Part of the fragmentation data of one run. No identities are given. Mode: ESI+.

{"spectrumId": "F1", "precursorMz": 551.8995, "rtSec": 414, "mz": [184.081,212.032,295.246,348.029,357.284,366.344,493.893,506.280,550.224,550.359], "intensity": [100,56,53,49,47,47,47,49,49,60]}

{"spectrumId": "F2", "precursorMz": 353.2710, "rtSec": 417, "mz": [77.004,125.073,135.086,149.064,175.052,193.206,274.097,331.310,351.196,353.270], "intensity": [12,10,17,12,9,9,10,26,11,100]}

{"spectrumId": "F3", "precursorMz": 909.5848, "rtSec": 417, "mz": [87.046,200.914,433.229,541.072,747.464,863.549,863.590,905.651,906.640,909.585], "intensity": [11,6,5,5,6,5,7,7,9,100]}

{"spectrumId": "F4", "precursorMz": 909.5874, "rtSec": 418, "mz": [87.046,88.054,171.083,805.522,863.572,864.580,905.626,906.653,906.704,909.583], "intensity": [9,8,4,6,8,9,6,8,5,100]}

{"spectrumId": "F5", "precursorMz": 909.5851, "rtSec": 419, "mz": [99.081,314.289,369.910,775.123,805.525,863.571,905.623,906.655,907.620,909.585], "intensity": [5,5,5,5,7,12,19,6,5,100]}

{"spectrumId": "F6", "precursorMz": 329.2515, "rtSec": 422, "mz": [107.085,129.073,145.100,163.149,171.119,187.160,201.167,269.235,277.205,329.254], "intensity": [11,14,12,11,12,11,16,14,11,100]}

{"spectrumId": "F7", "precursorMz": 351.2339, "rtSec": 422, "mz": [80.947,113.138,169.032,173.097,219.083,274.140,340.742,349.167,349.240,351.234], "intensity": [7,8,7,6,9,6,7,6,12,100]}

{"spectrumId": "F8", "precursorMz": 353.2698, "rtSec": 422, "mz": [226.958,313.306,327.695,331.316,338.344,345.870,351.188,351.235,351.262,353.273], "intensity": [5,6,5,6,7,5,5,7,7,100]}

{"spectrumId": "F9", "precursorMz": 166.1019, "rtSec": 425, "mz": [83.060,84.957,123.922,124.088,125.072,126.075,144.050,148.087,150.070,166.099], "intensity": [4,5,6,100,8,3,7,4,4,91]}

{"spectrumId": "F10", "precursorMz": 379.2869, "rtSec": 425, "mz": [89.067,125.098,149.109,151.040,157.944,172.091,190.968,377.207,377.274,379.288], "intensity": [11,9,8,7,7,9,7,10,7,100]}

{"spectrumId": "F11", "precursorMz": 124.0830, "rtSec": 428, "mz": [83.055,107.051,117.979], "intensity": [44,41,100]}

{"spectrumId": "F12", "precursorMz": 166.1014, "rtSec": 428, "mz": [81.042,83.060,84.956,108.048,124.088,125.989,131.013,148.087,149.071,166.101], "intensity": [5,4,4,7,64,6,4,4,5,100]}

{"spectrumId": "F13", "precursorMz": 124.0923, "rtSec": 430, "mz": [83.042,83.061,85.931,107.061,124.089], "intensity": [1,1,1,3,100]}

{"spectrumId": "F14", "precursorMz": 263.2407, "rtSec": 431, "mz": [93.070,109.104,131.035,133.103,135.121,147.120,207.136,227.080,245.229,263.240], "intensity": [16,17,11,15,10,21,14,10,10,100]}

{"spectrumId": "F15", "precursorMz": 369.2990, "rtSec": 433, "mz": [86.062,103.087,107.085,124.060,128.960,152.152,213.994,255.064,324.333,345.077], "intensity": [85,85,74,79,59,62,88,65,65,100]}

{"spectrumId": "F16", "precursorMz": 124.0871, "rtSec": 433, "mz": [84.958,124.088], "intensity": [1,100]}

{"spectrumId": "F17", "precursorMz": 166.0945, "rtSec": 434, "mz": [81.040,85.042,122.071,124.088,125.070,125.084,127.011,143.997,162.010], "intensity": [6,15,5,100,19,15,6,14,5]}

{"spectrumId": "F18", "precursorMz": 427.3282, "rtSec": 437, "mz": [80.947,136.936,176.032,181.048,226.955,246.110,338.306,367.296,380.296,425.332], "intensity": [68,81,76,100,89,62,78,62,86,81]}

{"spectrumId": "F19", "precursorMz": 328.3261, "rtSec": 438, "mz": [109.103,174.922,186.148,269.279,310.296,311.297,312.304,326.288,326.378,328.328], "intensity": [11,8,7,8,7,21,8,7,9,100]}

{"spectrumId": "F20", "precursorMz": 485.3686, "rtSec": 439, "mz": [85.069,194.120,206.121,220.143,341.309,343.315,482.361,482.404,483.406,485.364], "intensity": [12,17,16,15,25,12,16,100,79,49]}

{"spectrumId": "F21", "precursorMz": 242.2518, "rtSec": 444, "mz": [84.081,113.137,115.042,126.028,207.027,242.251], "intensity": [8,10,7,8,6,100]}

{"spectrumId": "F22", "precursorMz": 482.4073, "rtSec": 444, "mz": [169.090,188.077,192.007,194.120,206.119,242.021,338.112,339.292,464.332,482.404], "intensity": [5,5,9,8,8,7,6,10,8,100]}

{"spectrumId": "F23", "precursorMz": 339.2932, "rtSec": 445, "mz": [113.141,135.005,143.112,204.027,270.976,303.317,337.062,337.110,337.290,339.291], "intensity": [3,3,2,3,2,3,6,100,5,73]}

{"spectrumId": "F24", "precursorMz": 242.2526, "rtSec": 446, "mz": [98.099,109.102,116.974,145.104,174.019,184.886,187.094,198.117,242.253], "intensity": [11,6,7,8,8,7,9,7,100]}

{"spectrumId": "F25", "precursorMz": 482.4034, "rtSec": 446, "mz": [194.122,206.122,220.140,337.131,338.130,339.287,341.299,342.317,345.249,482.403], "intensity": [9,16,8,5,5,10,11,7,6,100]}

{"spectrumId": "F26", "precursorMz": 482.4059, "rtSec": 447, "mz": [101.076,180.111,194.125,206.121,220.137,313.284,339.292,349.171,463.131,482.406], "intensity": [6,6,7,23,10,6,10,5,5,100]}

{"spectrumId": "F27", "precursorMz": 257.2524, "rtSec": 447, "mz": [85.030,85.100,111.086,121.084,121.102,128.959,135.132,173.159,255.038,257.254], "intensity": [9,12,12,12,11,9,9,13,10,100]}

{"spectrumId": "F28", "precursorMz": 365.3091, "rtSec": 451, "mz": [83.052,90.976,131.069,158.961,182.014,192.035,205.028,219.212,226.950,365.310], "intensity": [13,20,12,15,15,10,12,11,12,100]}

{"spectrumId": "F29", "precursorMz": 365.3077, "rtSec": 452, "mz": [116.986,142.940,167.005,175.031,207.021,237.119,249.109,329.174,363.282,365.311], "intensity": [6,6,10,6,9,8,6,5,13,100]}

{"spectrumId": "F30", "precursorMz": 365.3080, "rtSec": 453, "mz": [90.978,108.960,111.085,126.027,178.100,295.113,348.313,350.074,363.292,365.310], "intensity": [4,5,6,5,4,4,4,4,11,100]}

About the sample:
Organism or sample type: Homo sapiens
Mass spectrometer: impact
Method: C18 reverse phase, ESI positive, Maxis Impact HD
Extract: ethanol-water (9:1)
Time: day 2
Clinical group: healthy
Material: feces
Title: Malawi Legume Study
Tags: Stool, metabolomics
Repository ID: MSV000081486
